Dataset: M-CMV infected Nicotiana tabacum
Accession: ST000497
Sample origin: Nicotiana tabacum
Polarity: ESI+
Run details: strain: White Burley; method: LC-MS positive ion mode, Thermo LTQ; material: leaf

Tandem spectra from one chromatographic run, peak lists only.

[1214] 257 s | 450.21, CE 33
(433.32 100.00)

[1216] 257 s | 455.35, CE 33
(257.09 8.49); (258.57 5.31); (327.31 100.00); (328.46 22.44); (365.69 5.83); (367.29 12.87); (385.05 8.83); (410.55 8.61); (411.19 27.71); (437.46 11.91)

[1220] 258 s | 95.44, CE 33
(94.92 100.00)

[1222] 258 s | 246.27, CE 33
(87.99 13.54); (101.90 11.63); (105.94 15.30); (202.23 5.03); (228.22 100.00); (229.30 15.48)

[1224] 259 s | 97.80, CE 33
(54.89 1.70); (68.87 3.63); (69.94 0.87); (97.88 100.00)

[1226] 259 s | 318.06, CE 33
(144.94 14.34); (166.86 12.18); (185.07 74.51); (247.21 66.94); (265.14 87.60); (282.51 20.65); (283.15 100.00); (289.15 10.75); (299.24 9.77); (300.24 20.75)

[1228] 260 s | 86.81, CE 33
(85.86 82.71); (86.89 100.00)

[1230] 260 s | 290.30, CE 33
(228.21 100.00); (229.19 15.38); (272.30 11.27)

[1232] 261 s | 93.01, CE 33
(60.92 1.16); (74.89 1.65); (92.99 100.00)

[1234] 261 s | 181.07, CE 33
(132.02 4.94); (133.01 60.30); (133.96 100.00); (134.94 19.64); (149.08 4.04); (162.07 5.93); (162.96 23.77)

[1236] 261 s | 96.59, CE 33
(95.90 100.00); (96.98 69.68)

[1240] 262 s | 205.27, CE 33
(148.98 5.57); (168.99 10.41); (170.08 26.59); (174.01 3.52); (186.13 45.02); (187.01 100.00); (187.94 8.03)

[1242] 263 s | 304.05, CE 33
(199.17 20.68); (269.27 3.63); (272.29 3.51); (285.24 7.45); (286.37 21.50); (287.05 100.00)

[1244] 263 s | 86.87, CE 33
(85.83 71.88); (86.88 100.00)

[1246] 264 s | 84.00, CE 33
(54.99 0.03); (83.83 100.00)

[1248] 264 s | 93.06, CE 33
(60.85 7.11); (63.84 2.39); (73.94 1.08); (74.96 1.60); (92.83 100.00)

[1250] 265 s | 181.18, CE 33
(95.05 6.88); (106.91 8.18); (132.93 57.91); (134.11 100.00); (135.00 62.94); (138.86 7.04); (145.02 7.93); (162.47 13.39); (163.07 48.10); (164.11 5.69)

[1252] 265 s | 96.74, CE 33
(95.87 100.00); (96.81 63.53)

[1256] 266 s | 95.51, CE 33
(94.94 63.92); (95.81 100.00)

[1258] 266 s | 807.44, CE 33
(522.44 3.54); (613.45 40.06); (645.39 56.10); (652.39 4.65); (684.41 13.78); (775.49 100.00); (776.47 3.30)

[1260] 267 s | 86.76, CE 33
(59.07 0.14); (68.96 0.77); (69.93 0.25); (86.84 100.00)

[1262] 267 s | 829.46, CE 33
(797.56 100.00); (798.60 27.69)

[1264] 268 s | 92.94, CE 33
(60.82 1.77); (64.02 0.23); (73.10 0.27); (93.20 100.00)

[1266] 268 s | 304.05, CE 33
(198.51 3.38); (199.14 21.06); (285.36 11.49); (286.40 39.70); (287.02 100.00)

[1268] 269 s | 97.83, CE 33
(54.87 1.70); (68.91 3.15); (69.95 0.67); (94.89 0.89); (97.88 100.00)

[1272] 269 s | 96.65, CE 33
(79.08 0.22); (96.85 100.00)

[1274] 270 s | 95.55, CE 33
(94.96 50.49); (95.86 100.00)

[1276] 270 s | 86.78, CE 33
(85.90 87.26); (86.89 100.00)

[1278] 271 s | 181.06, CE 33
(132.15 5.68); (133.06 63.18); (134.05 100.00); (135.16 19.63); (148.91 4.69); (162.08 4.88); (163.10 29.47)

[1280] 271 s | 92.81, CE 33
(60.88 2.09); (74.03 0.93); (74.97 1.36); (92.89 100.00)

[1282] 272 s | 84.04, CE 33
(82.95 5.25); (83.90 100.00)

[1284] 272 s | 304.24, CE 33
(198.98 14.65); (285.21 6.53); (286.05 6.71); (286.85 100.00)

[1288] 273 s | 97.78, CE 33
(55.00 0.85); (68.94 1.69); (94.88 1.55); (97.93 100.00)

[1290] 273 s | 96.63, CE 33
(95.86 100.00); (96.82 62.50)

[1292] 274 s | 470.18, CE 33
(453.35 100.00)

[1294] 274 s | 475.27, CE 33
(215.33 18.44); (347.36 44.24); (405.46 20.30); (428.20 19.70); (429.30 17.46); (431.35 77.73); (437.45 24.48); (438.91 31.69); (456.51 44.70); (457.30 100.00)

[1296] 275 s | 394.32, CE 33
(191.06 11.28); (209.24 85.55); (377.09 100.00)

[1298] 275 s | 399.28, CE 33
(170.06 9.18); (242.27 7.29); (272.25 100.00); (273.34 9.29); (293.21 12.07); (309.32 7.13); (325.14 8.29); (339.35 15.33); (380.50 26.88); (381.39 18.21)

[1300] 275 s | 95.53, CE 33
(94.90 50.54); (95.98 100.00)

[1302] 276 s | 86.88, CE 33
(85.90 79.54); (86.92 100.00)

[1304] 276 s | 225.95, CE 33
(209.08 100.00)

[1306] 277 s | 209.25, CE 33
(133.02 14.10); (133.99 100.00); (134.94 66.65); (135.97 11.65)

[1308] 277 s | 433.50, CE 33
(204.21 33.74); (232.28 14.76); (276.34 11.72); (293.23 9.78); (306.35 100.00); (307.37 8.35); (398.61 6.43); (413.78 6.21); (414.43 27.51); (415.47 15.20)

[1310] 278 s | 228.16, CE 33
(210.09 100.00); (211.17 8.79)

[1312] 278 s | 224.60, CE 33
(105.04 19.04); (165.10 33.91); (166.92 25.34); (177.98 25.34); (179.09 68.51); (193.05 18.31); (196.00 23.12); (197.17 19.59); (207.10 100.00); (208.07 34.74)

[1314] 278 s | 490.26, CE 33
(473.18 100.00)

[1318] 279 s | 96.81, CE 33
(95.88 100.00); (96.94 59.08)

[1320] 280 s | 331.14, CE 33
(121.86 25.66); (257.16 18.73); (285.22 11.15); (294.23 9.53); (295.44 9.77); (298.32 12.96); (299.26 12.59); (312.27 63.82); (313.32 100.00); (314.20 53.47)

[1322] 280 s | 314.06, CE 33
(133.00 5.17); (133.99 39.60); (135.07 53.32); (191.03 3.95); (191.98 100.00); (193.11 39.28)

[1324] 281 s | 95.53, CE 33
(66.94 0.40); (95.83 100.00)

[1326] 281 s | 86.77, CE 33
(85.91 91.89); (87.03 100.00)

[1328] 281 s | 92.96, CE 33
(60.92 1.15); (63.96 0.63); (93.01 100.00)

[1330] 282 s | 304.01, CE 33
(199.11 21.88); (285.32 12.15); (286.25 25.34); (286.96 100.00)

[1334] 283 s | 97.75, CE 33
(54.90 2.55); (69.02 3.32); (97.92 100.00)

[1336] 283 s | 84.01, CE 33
(83.02 6.73); (83.90 100.00)

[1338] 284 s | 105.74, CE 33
(59.82 2.18); (86.98 2.01); (87.87 3.87); (88.98 0.95); (105.91 100.00)

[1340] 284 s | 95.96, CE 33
(94.95 31.79); (95.89 100.00)

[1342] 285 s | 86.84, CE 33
(85.89 83.06); (86.87 100.00)

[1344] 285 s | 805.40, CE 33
(490.27 3.72); (611.46 73.97); (643.38 100.00); (771.70 4.07); (772.82 15.37); (773.49 86.87)

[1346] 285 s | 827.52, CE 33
(541.47 3.84); (795.52 100.00); (796.52 36.11)
